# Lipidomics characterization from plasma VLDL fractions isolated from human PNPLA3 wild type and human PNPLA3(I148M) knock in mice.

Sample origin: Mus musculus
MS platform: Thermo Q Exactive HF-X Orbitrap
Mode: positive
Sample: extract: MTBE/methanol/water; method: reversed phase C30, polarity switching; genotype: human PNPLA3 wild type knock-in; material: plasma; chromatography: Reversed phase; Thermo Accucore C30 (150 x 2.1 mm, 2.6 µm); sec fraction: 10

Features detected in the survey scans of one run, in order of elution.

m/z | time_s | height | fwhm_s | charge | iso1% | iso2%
484.3845 | 130 | 2.1e5 | 12 | 1 | 31 | -
400.3059 | 130 | 1.4e5 | 10 | - | - | -
335.2791 | 131 | 1.1e5 | 11 | - | - | -
396.3322 | 132 | 1.3e5 | 13 | - | - | -
258.2791 | 133 | 4.2e5 | 12 | 1 | 18 | -
501.4626 | 133 | 2.3e5 | 13 | 1 | 33 | -
440.3584 | 133 | 1.7e5 | 12 | 1 | 32 | -
308.2792 | 133 | 2.0e5 | 24 | - | - | -
291.2527 | 133 | 1.3e5 | 39 | - | - | -
470.3507 | 133 | 1.0e5 | 42 | - | - | -
458.8825 | 134 | 1.1e5 | 170 | - | - | -
352.3060 | 135 | 1.3e5 | 12 | - | - | -
247.2267 | 136 | 1.2e5 | 11 | - | - | -
343.3682 | 137 | 1.4e5 | 12 | - | - | -
420.2594 | 137 | 1.0e5 | 11 | - | - | -
269.2087 | 138 | 2.4e5 | 11 | - | - | -
448.2904 | 138 | 1.4e5 | 12 | - | - | -
215.2198 | 144 | 1.6e5 | 116 | - | - | -
290.0745 | 144 | 1.2e5 | 242 | - | - | -
369.3837 | 145 | 1.2e5 | 17 | - | - | -
329.2105 | 147 | 2.2e5 | 11 | - | - | -
678.4791 | 150 | 1.2e5 | 12 | 1 | 52 | -
234.2063 | 150 | 1.0e5 | 326 | - | - | -
445.4363 | 151 | 2.9e5 | 11 | 1 | 33 | -
634.4528 | 151 | 2.0e5 | 13 | - | - | -
630.4788 | 151 | 1.4e5 | 14 | - | - | -
520.3371 | 151 | 1.3e5 | 14 | - | - | -
381.3402 | 151 | 1.3e5 | 35 | - | - | -
482.3243 | 151 | 1.2e5 | 10 | - | - | -
341.2660 | 152 | 2.4e5 | 17 | - | - | -
590.4265 | 152 | 2.2e5 | 12 | - | - | -
586.4528 | 152 | 1.6e5 | 13 | - | - | -
306.2634 | 154 | 2.1e5 | 11 | - | - | -
546.4002 | 155 | 2.4e5 | 12 | 1 | 33 | -
289.2372 | 155 | 2.0e5 | 10 | - | - | -
311.2189 | 155 | 1.8e5 | 11 | - | - | -
297.2401 | 155 | 1.5e5 | 26 | - | - | -
542.4265 | 156 | 1.7e5 | 15 | - | - | -
502.3738 | 157 | 2.4e5 | 13 | 1 | 32 | -
458.3474 | 159 | 2.2e5 | 12 | 1 | 29 | -
315.2292 | 161 | 4.1e5 | 11 | - | - | -
275.2368 | 161 | 2.3e5 | 11 | 1 | 21 | -
310.2737 | 161 | 1.7e5 | 9 | - | - | -
414.3211 | 162 | 1.4e5 | 12 | - | - | -
338.3050 | 162 | 1.2e5 | 9 | - | - | -
266.2840 | 163 | 1.6e5 | 11 | - | - | -
456.8844 | 164 | 1.2e5 | 152 | - | - | -
228.2322 | 167 | 4.3e5 | 10 | 1 | 16 | -
284.3308 | 171 | 2.2e5 | 10 | - | - | -
427.2453 | 173 | 1.0e5 | 13 | - | - | -
503.4782 | 177 | 2.4e5 | 9 | 1 | 31 | -
286.3101 | 178 | 3.3e5 | 7 | 1 | 19 | -
619.4441 | 182 | 2.0e5 | 17 | 1 | 29 | -
306.3000 | 186 | 1.3e5 | 39 | - | - | -
311.2554 | 187 | 2.2e5 | 30 | - | - | -
242.2841 | 189 | 1.9e5 | 8 | - | - | -
496.3399 | 190 | 3.8e5 | 11 | 1 | 29 | -
243.0302 | 190 | 1.0e5 | 202 | - | - | -
312.3258 | 192 | 2.8e5 | 9 | 1 | 25 | -
485.4677 | 192 | 1.0e5 | 10 | - | - | -
407.3360 | 197 | 1.1e5 | 13 | - | - | -
333.0340 | 198 | 1.1e5 | 321 | - | - | -
441.9997 | 200 | 1.4e5 | 198 | - | - | -
551.3811 | 201 | 4.3e5 | 10 | 1 | 23 | -
469.3135 | 201 | 3.5e5 | 12 | 1 | 26 | -
360.3622 | 202 | 4.3e5 | 12 | 1 | 29 | -
268.2997 | 202 | 3.6e5 | 9 | 1 | 21 | -
242.2477 | 203 | 1.3e5 | 11 | - | - | -
319.2840 | 205 | 2.3e5 | 15 | - | - | -
370.3314 | 205 | 1.1e5 | 66 | - | - | -
297.2398 | 207 | 2.4e5 | 10 | - | - | -
292.2843 | 207 | 1.1e5 | 10 | - | - | -
275.2579 | 209 | 1.1e5 | 10 | - | - | -
588.4474 | 210 | 1.3e5 | 9 | - | - | -
486.3460 | 211 | 1.1e5 | 9 | - | - | -
544.4211 | 212 | 3.3e5 | 8 | 1 | 33 | -
488.2888 | 212 | 1.6e5 | 10 | - | - | -
380.9469 | 213 | 1.3e5 | 277 | - | - | -
352.2845 | 219 | 1.7e5 | 9 | - | - | -
439.3418 | 219 | 1.0e5 | 8 | - | - | -
637.3055 | 220 | 2.8e5 | 13 | 1 | 37 | -
417.2974 | 221 | 1.7e5 | 9 | - | - | -
444.2624 | 221 | 1.6e5 | 13 | - | - | -
228.0075 | 228 | 1.0e5 | 254 | - | - | -
470.3507 | 240 | 9.9e4 | 112 | - | - | -
285.2979 | 253 | 3.8e5 | 182 | - | - | -
447.2482 | 253 | 1.6e5 | 9 | - | - | -
407.2554 | 253 | 1.5e5 | 11 | - | - | -
299.2580 | 253 | 1.3e5 | 14 | - | - | -
425.2665 | 254 | 1.3e5 | 11 | - | - | -
256.2633 | 257 | 1.2e5 | 10 | - | - | -
554.1764 | 262 | 3.3e5 | 18 | 1 | 47 | 28
371.1012 | 262 | 2.0e5 | 18 | - | - | -
314.3415 | 267 | 2.4e5 | 10 | 1 | 25 | -
374.3628 | 276 | 2.3e5 | 10 | 1 | 27 | -
385.3786 | 277 | 1.5e5 | 10 | - | - | -
270.3154 | 285 | 1.3e5 | 8 | - | - | -
650.4393 | 286 | 1.4e5 | 20 | - | - | -
524.3712 | 295 | 2.9e5 | 12 | 1 | 29 | -
325.2710 | 301 | 3.2e5 | 11 | 1 | 21 | -
391.3415 | 307 | 1.6e5 | 12 | - | - | -
409.3716 | 307 | 1.3e5 | 18 | - | - | -
347.3155 | 314 | 1.1e5 | 13 | - | - | -
383.4440 | 324 | 2.5e5 | 79 | - | - | -
431.3845 | 337 | 4.5e5 | 12 | 1 | 26 | -
430.3641 | 337 | 4.4e5 | 12 | 1 | 33 | -
229.1991 | 337 | 3.4e5 | 13 | - | - | -
270.2426 | 337 | 3.0e5 | 12 | - | - | -
208.1695 | 337 | 2.0e5 | 12 | - | - | -
227.2117 | 337 | 1.5e5 | 11 | - | - | -
269.2106 | 337 | 1.4e5 | 14 | - | - | -
211.1691 | 337 | 1.2e5 | 36 | - | - | -
271.2266 | 338 | 2.6e5 | 14 | - | - | -
424.2821 | 338 | 1.3e5 | 8 | - | - | -
286.2375 | 338 | 1.3e5 | 20 | - | - | -
368.3157 | 338 | 1.1e5 | 15 | - | - | -
256.0867 | 342 | 1.9e5 | 4 | - | - | -
598.4894 | 349 | 1.2e5 | 11 | - | - | -
554.4628 | 356 | 1.5e5 | 11 | - | - | -
510.4368 | 358 | 1.7e5 | 10 | - | - | -
520.4208 | 362 | 1.0e5 | 8 | - | - | -
633.1507 | 366 | 1.1e5 | 10 | 1 | 53 | -
334.3312 | 366 | 1.1e5 | 7 | - | - | -
628.1950 | 367 | 4.5e5 | 14 | 1 | 59 | 41
466.4104 | 367 | 1.7e5 | 10 | - | - | -
317.3048 | 368 | 1.5e5 | 9 | - | - | -
386.3263 | 372 | 1.2e5 | 12 | - | - | -
422.3839 | 374 | 1.6e5 | 10 | - | - | -
287.2215 | 374 | 1.0e5 | 13 | - | - | -
378.3579 | 379 | 1.1e5 | 39 | - | - | -
488.3948 | 387 | 1.0e5 | 8 | - | - | -
487.3607 | 389 | 1.0e5 | 42 | - | - | -
406.3291 | 390 | 4.4e5 | 112 | - | - | -
368.4250 | 391 | 1.8e5 | 24 | - | - | -
223.0699 | 392 | 1.8e5 | 7 | - | - | -
266.1475 | 392 | 1.0e5 | 52 | - | - | -
298.3104 | 396 | 1.7e5 | 8 | - | - | -
310.3102 | 396 | 1.5e5 | 11 | - | - | -
791.5925 | 396 | 1.3e5 | 53 | - | - | -
645.4983 | 397 | 2.1e5 | 72 | - | - | -
673.5296 | 399 | 2.0e5 | 89 | - | - | -
688.5209 | 400 | 3.5e5 | 306 | 1 | 50 | -
804.6051 | 400 | 1.5e5 | 65 | - | - | -
398.3625 | 400 | 1.3e5 | 28 | - | - | -
716.5518 | 401 | 3.3e5 | 198 | - | - | -
790.5892 | 401 | 2.6e5 | 232 | - | - | -
717.6125 | 401 | 1.8e5 | 80 | - | - | -
820.5993 | 401 | 1.2e5 | 58 | - | - | -
585.4770 | 402 | 2.9e5 | 105 | - | - | -
302.3052 | 402 | 2.3e5 | 343 | - | - | -
407.3341 | 402 | 1.3e5 | 144 | - | - | -
629.5032 | 403 | 2.3e5 | 199 | - | - | -
339.3733 | 403 | 1.6e5 | 87 | - | - | -
761.5822 | 403 | 1.3e5 | 70 | - | - | -
280.1760 | 403 | 1.0e5 | 49 | - | - | -
391.3416 | 403 | 1.0e5 | 60 | - | - | -
717.5559 | 405 | 1.6e5 | 63 | - | - | -
397.3291 | 405 | 1.1e5 | 5 | - | - | -
392.3733 | 406 | 1.7e5 | 11 | - | - | -
375.3468 | 406 | 1.3e5 | 6 | - | - | -
479.3481 | 408 | 4.0e5 | 8 | 1 | 38 | -
436.3419 | 409 | 4.0e5 | 8 | 1 | 35 | -
429.2404 | 409 | 3.5e5 | 6 | 1 | 24 | -
435.3220 | 409 | 2.1e5 | 7 | - | - | -
529.3253 | 409 | 1.7e5 | 7 | - | - | -
279.1582 | 409 | 1.7e5 | 67 | - | - | -
464.3370 | 409 | 1.3e5 | 8 | - | - | -
803.5441 | 410 | 3.7e5 | 5 | 1 | 56 | -
732.5471 | 410 | 2.7e5 | 87 | 1 | 47 | -
209.0808 | 410 | 1.4e5 | 11 | - | - | -
450.3578 | 410 | 1.3e5 | 10 | - | - | -
470.3507 | 410 | 1.2e5 | 19 | - | - | -
484.4116 | 410 | 1.2e5 | 22 | - | - | -
291.2722 | 410 | 1.2e5 | 68 | - | - | -
293.1723 | 410 | 1.0e5 | 81 | - | - | -
384.3471 | 411 | 3.2e5 | 124 | - | - | -
760.5783 | 411 | 2.4e5 | 63 | - | - | -
452.3581 | 411 | 1.5e5 | 355 | - | - | -
616.4903 | 411 | 1.2e5 | 43 | - | - | -
222.1347 | 411 | 1.0e5 | 31 | - | - | -
540.4107 | 411 | 1.0e5 | 58 | - | - | -
283.2128 | 411 | 1.0e5 | 18 | - | - | -
601.4718 | 412 | 2.2e5 | 61 | - | - | -
224.9340 | 412 | 1.2e5 | 13 | - | - | -
216.1456 | 412 | 1.1e5 | 74 | - | - | -
343.2243 | 412 | 1.0e5 | 11 | - | - | -
419.3154 | 412 | 1.0e5 | 18 | - | - | -
776.5731 | 413 | 1.8e5 | 50 | - | - | -
440.3852 | 413 | 1.1e5 | 37 | - | - | -
230.1395 | 413 | 1.0e5 | 56 | - | - | -
395.3560 | 414 | 2.8e5 | 197 | - | - | -
747.5663 | 414 | 2.2e5 | 58 | - | - | -
310.3103 | 414 | 1.4e5 | 27 | - | - | -
448.3376 | 414 | 1.3e5 | 49 | - | - | -
328.2845 | 416 | 1.3e5 | 88 | - | - | -
421.3520 | 416 | 1.2e5 | 69 | - | - | -
388.3421 | 417 | 3.0e5 | 7 | - | - | -
339.1390 | 417 | 1.1e5 | 78 | - | - | -
496.3853 | 419 | 1.3e5 | 63 | - | - | -
497.4243 | 420 | 2.7e5 | 195 | - | - | -
684.6605 | 420 | 1.6e5 | 80 | - | - | -
364.3053 | 420 | 1.6e5 | 63 | - | - | -
572.4641 | 420 | 1.2e5 | 59 | - | - | -
740.7005 | 420 | 1.1e5 | 17 | - | - | -
660.5167 | 420 | 1.1e5 | 44 | - | - | -
258.2791 | 420 | 1.1e5 | 4 | - | - | -
878.6415 | 420 | 1.0e5 | 27 | - | - | -
464.3948 | 420 | 1.0e5 | 52 | - | - | -
327.2015 | 420 | 1.1e5 | 74 | - | - | -
450.3787 | 420 | 1.1e5 | 44 | - | - | -
834.6153 | 421 | 1.5e5 | 55 | 1 | 53 | -
420.3682 | 422 | 1.8e5 | 121 | - | - | -
312.3258 | 423 | 1.9e5 | 7 | - | - | -
258.1561 | 424 | 1.0e5 | 108 | - | - | -
327.3004 | 425 | 1.1e5 | 15 | - | - | -
336.3256 | 426 | 2.4e5 | 150 | - | - | -
283.1876 | 428 | 1.3e5 | 37 | - | - | -
378.3207 | 428 | 1.2e5 | 12 | - | - | -
211.0925 | 429 | 1.1e5 | 28 | - | - | -
487.3608 | 431 | 1.2e5 | 6 | - | - | -
531.3866 | 431 | 1.0e5 | 8 | - | - | -
740.5779 | 432 | 2.0e5 | 49 | - | - | -
353.3244 | 432 | 1.0e5 | 63 | - | - | -
323.2190 | 433 | 1.0e5 | 14 | - | - | -
785.6883 | 434 | 1.3e5 | 18 | - | - | -
392.3734 | 435 | 1.3e5 | 8 | - | - | -
720.6530 | 435 | 1.2e5 | 40 | - | - | -
484.4117 | 436 | 1.2e5 | 19 | - | - | -
216.1594 | 436 | 1.2e5 | 106 | - | - | -
747.6828 | 437 | 3.2e5 | 45 | - | - | -
760.6657 | 437 | 2.8e5 | 48 | - | - | -
716.6305 | 437 | 2.0e5 | 31 | - | - | -
761.6921 | 437 | 1.9e5 | 32 | 1 | 66 | -
266.1473 | 437 | 1.0e5 | 16 | - | - | -
215.1755 | 437 | 1.0e5 | 85 | - | - | -
293.2089 | 437 | 1.0e5 | 12 | - | - | -
665.5971 | 438 | 3.4e5 | 45 | 1 | 58 | -
759.6733 | 438 | 2.0e5 | 46 | - | - | -
726.6917 | 438 | 1.5e5 | 42 | - | - | -
256.2270 | 438 | 1.3e5 | 103 | - | - | -
683.6091 | 439 | 4.3e5 | 45 | 1 | 53 | -
875.7564 | 439 | 1.6e5 | 31 | - | - | -
740.7010 | 439 | 1.1e5 | 21 | - | - | -
787.6684 | 439 | 1.1e5 | 15 | - | - | -
229.1046 | 441 | 1.1e5 | 49 | - | - | -
227.2117 | 441 | 1.0e5 | 66 | - | - | -
739.5738 | 442 | 4.1e5 | 44 | - | - | -
353.3024 | 442 | 1.6e5 | 5 | - | - | -
786.6859 | 442 | 1.4e5 | 42 | - | - | -
701.5476 | 442 | 1.3e5 | 12 | - | - | -
760.6976 | 442 | 1.3e5 | 13 | - | - | -
679.6354 | 443 | 3.2e5 | 77 | 1 | 61 | -
701.6908 | 443 | 1.2e5 | 43 | - | - | -
725.6877 | 444 | 3.3e5 | 42 | - | - | -
707.1694 | 444 | 1.5e5 | 7 | - | - | -
770.7180 | 444 | 1.2e5 | 21 | - | - | -
230.1751 | 445 | 1.1e5 | 27 | - | - | -
409.3119 | 450 | 2.2e5 | 112 | - | - | -
432.2382 | 451 | 1.2e5 | 10 | - | - | -
719.6497 | 454 | 4.0e5 | 47 | 1 | 33 | -
478.4104 | 455 | 1.5e5 | 93 | - | - | -
429.3187 | 455 | 1.0e5 | 19 | - | - | -
256.0868 | 456 | 1.5e5 | 66 | - | - | -
701.6907 | 457 | 1.2e5 | 24 | - | - | -
726.6113 | 458 | 1.7e5 | 27 | - | - | -
791.6896 | 458 | 1.7e5 | 33 | - | - | -
786.6857 | 458 | 1.2e5 | 27 | - | - | -
204.1173 | 458 | 1.2e5 | 81 | - | - | -
542.4267 | 458 | 1.1e5 | 32 | - | - | -
762.6936 | 458 | 1.1e5 | 12 | - | - | -
466.3763 | 459 | 1.1e5 | 16 | - | - | -
769.7140 | 460 | 1.7e5 | 18 | 1 | 56 | -
255.2178 | 460 | 1.2e5 | 84 | - | - | -
492.4026 | 460 | 2.0e5 | 17 | - | - | -
470.4206 | 461 | 2.6e5 | 19 | 1 | 34 | -
270.2427 | 463 | 2.3e5 | 101 | - | - | -
740.7005 | 463 | 1.1e5 | 24 | - | - | -
496.3853 | 464 | 1.1e5 | 17 | - | - | -
295.2490 | 464 | 1.0e5 | 9 | - | - | -
309.1305 | 466 | 1.2e5 | 101 | - | - | -
476.3068 | 466 | 1.0e5 | 25 | - | - | -
266.1728 | 469 | 1.8e5 | 119 | - | - | -
339.3451 | 470 | 4.4e5 | 137 | - | - | -
760.6970 | 471 | 1.0e5 | 5 | - | - | -
265.1773 | 472 | 1.1e5 | 21 | - | - | -
216.1456 | 472 | 1.0e5 | 33 | - | - | -
222.1347 | 476 | 1.1e5 | 61 | - | - | -
441.2977 | 478 | 2.4e5 | 57 | 1 | 38 | -
294.9388 | 480 | 1.1e5 | 20 | - | - | -
437.3608 | 481 | 2.0e5 | 154 | - | - | -
291.2722 | 483 | 1.1e5 | 111 | - | - | -
423.3450 | 487 | 2.3e5 | 145 | - | - | -
791.5927 | 487 | 1.1e5 | 12 | - | - | -
552.1971 | 490 | 1.0e5 | 7 | - | - | -
419.3153 | 492 | 2.1e5 | 70 | - | - | -
717.6142 | 492 | 1.1e5 | 10 | - | - | -
442.3012 | 496 | 1.1e5 | 19 | - | - | -
361.3271 | 497 | 1.4e5 | 80 | - | - | -
356.9093 | 498 | 1.2e5 | 48 | - | - | -
689.5244 | 503 | 1.2e5 | 106 | - | - | -
313.1619 | 503 | 1.1e5 | 205 | - | - | -
751.6333 | 504 | 3.2e5 | 22 | 1 | 54 | -
223.0698 | 504 | 2.9e5 | 8 | - | - | -
709.6818 | 504 | 1.6e5 | 22 | - | - | -
225.0653 | 504 | 1.3e5 | 11 | - | - | -
786.6854 | 504 | 1.2e5 | 14 | - | - | -
517.2566 | 504 | 1.2e5 | 171 | - | - | -
726.6924 | 504 | 9.9e4 | 16 | - | - | -
277.0692 | 505 | 1.6e5 | 22 | - | - | -
404.3314 | 506 | 1.1e5 | 170 | - | - | -
227.1005 | 506 | 1.1e5 | 35 | - | - | -
307.0314 | 506 | 1.1e5 | 226 | - | - | -
381.3401 | 507 | 1.1e5 | 32 | - | - | -
277.2018 | 508 | 1.0e5 | 71 | - | - | -
216.1456 | 509 | 1.0e5 | 42 | - | - | -
432.2382 | 510 | 1.2e5 | 76 | - | - | -
204.1239 | 510 | 1.1e5 | 72 | - | - | -
492.4028 | 511 | 1.2e5 | 14 | - | - | -
781.1881 | 516 | 1.2e5 | 6 | - | - | -
266.1385 | 519 | 1.0e5 | 103 | - | - | -
355.3682 | 520 | 1.0e5 | 89 | - | - | -
290.2834 | 521 | 1.1e5 | 4 | - | - | -
207.1492 | 529 | 1.0e5 | 25 | - | - | -
656.5104 | 531 | 3.0e5 | 14 | 1 | 42 | -
661.4655 | 531 | 2.6e5 | 14 | 1 | 49 | -
409.3717 | 531 | 1.1e5 | 62 | - | - | -
211.0925 | 541 | 1.1e5 | 102 | - | - | -
241.0696 | 543 | 1.0e5 | 51 | - | - | -
320.0358 | 545 | 1.1e5 | 134 | - | - | -
211.1441 | 545 | 1.0e5 | 163 | - | - | -
227.1006 | 546 | 1.0e5 | 79 | - | - | -
266.2226 | 546 | 1.0e5 | 50 | - | - | -
230.1751 | 559 | 1.1e5 | 208 | - | - | -
258.1561 | 563 | 1.2e5 | 125 | - | - | -
378.3211 | 565 | 1.0e5 | 9 | - | - | -
516.4264 | 566 | 1.8e5 | 9 | - | - | -
512.5040 | 567 | 2.0e5 | 52 | - | - | -
280.0967 | 568 | 1.0e5 | 17 | - | - | -
249.1464 | 575 | 1.0e5 | 60 | - | - | -
626.2161 | 576 | 1.4e5 | 7 | - | - | -
447.3453 | 578 | 1.8e5 | 70 | - | - | -
786.6322 | 580 | 1.4e5 | 10 | - | - | -
265.0907 | 580 | 1.1e5 | 127 | - | - | -
229.1047 | 583 | 1.2e5 | 139 | - | - | -
219.0859 | 583 | 1.0e5 | 37 | - | - | -
546.4885 | 590 | 1.1e5 | 88 | - | - | -
850.2520 | 590 | 3.5e5 | 8 | - | - | -
851.2525 | 590 | 3.1e5 | 6 | 1 | 76 | 34
769.6090 | 593 | 1.5e5 | 9 | - | - | -
251.2230 | 598 | 1.1e5 | 4 | - | - | -
689.5245 | 598 | 1.0e5 | 61 | - | - | -
322.2528 | 599 | 1.3e5 | 69 | - | - | -
395.3501 | 603 | 4.4e5 | 77 | - | - | -
786.6322 | 606 | 1.7e5 | 8 | - | - | -
528.4991 | 607 | 1.0e5 | 49 | - | - | -
639.5827 | 609 | 1.9e5 | 32 | - | - | -
421.3518 | 612 | 1.1e5 | 223 | - | - | -
745.6573 | 614 | 4.1e5 | 56 | - | - | -
725.6883 | 614 | 1.1e5 | 65 | - | - | -
674.6201 | 615 | 3.8e5 | 35 | - | - | -
287.1826 | 617 | 1.0e5 | 11 | - | - | -
746.6594 | 618 | 2.0e5 | 42 | - | - | -
695.5491 | 618 | 1.1e5 | 29 | - | - | -
328.2845 | 619 | 1.0e5 | 125 | - | - | -
675.6235 | 620 | 2.1e5 | 32 | - | - | -
215.1755 | 620 | 1.1e5 | 168 | - | - | -
256.0869 | 620 | 1.1e5 | 30 | - | - | -
419.3154 | 621 | 1.1e5 | 15 | - | - | -
640.5865 | 621 | 1.0e5 | 29 | - | - | -
681.5824 | 623 | 2.0e5 | 35 | - | - | -
238.1660 | 624 | 1.0e5 | 10 | - | - | -
288.9218 | 625 | 2.0e5 | 292 | - | - | -
220.9346 | 625 | 1.1e5 | 25 | - | - | -
295.2243 | 629 | 1.1e5 | 146 | - | - | -
368.3158 | 629 | 1.0e5 | 8 | - | - | -
204.1239 | 630 | 1.1e5 | 48 | - | - | -
246.1204 | 630 | 1.0e5 | 27 | - | - | -
295.2491 | 631 | 1.0e5 | 81 | - | - | -
553.3899 | 636 | 2.6e5 | 7 | - | - | -
225.1961 | 636 | 1.0e5 | 47 | - | - | -
217.1545 | 637 | 1.0e5 | 5 | - | - | -
804.6051 | 637 | 1.0e5 | 14 | - | - | -
248.1241 | 638 | 1.4e5 | 347 | - | - | -
266.1385 | 642 | 1.1e5 | 131 | - | - | -
353.1547 | 644 | 1.4e5 | 136 | - | - | -
319.2243 | 645 | 1.0e5 | 20 | - | - | -
327.2016 | 645 | 1.0e5 | 35 | - | - | -
567.4921 | 646 | 1.3e5 | 122 | - | - | -
323.2190 | 646 | 1.1e5 | 181 | - | - | -
356.2852 | 647 | 1.1e5 | 89 | - | - | -
705.5912 | 648 | 3.3e5 | 41 | 1 | 54 | -
874.5567 | 648 | 1.3e5 | 8 | - | - | -
240.1706 | 648 | 1.0e5 | 40 | - | - | -
429.3187 | 650 | 1.0e5 | 18 | - | - | -
663.6405 | 652 | 1.4e5 | 47 | - | - | -
549.4817 | 652 | 1.0e5 | 22 | - | - | -
409.3715 | 654 | 1.0e5 | 11 | - | - | -
496.3850 | 656 | 1.1e5 | 133 | - | - | -
225.1603 | 657 | 9.9e4 | 17 | - | - | -
258.1561 | 659 | 1.4e5 | 79 | - | - | -
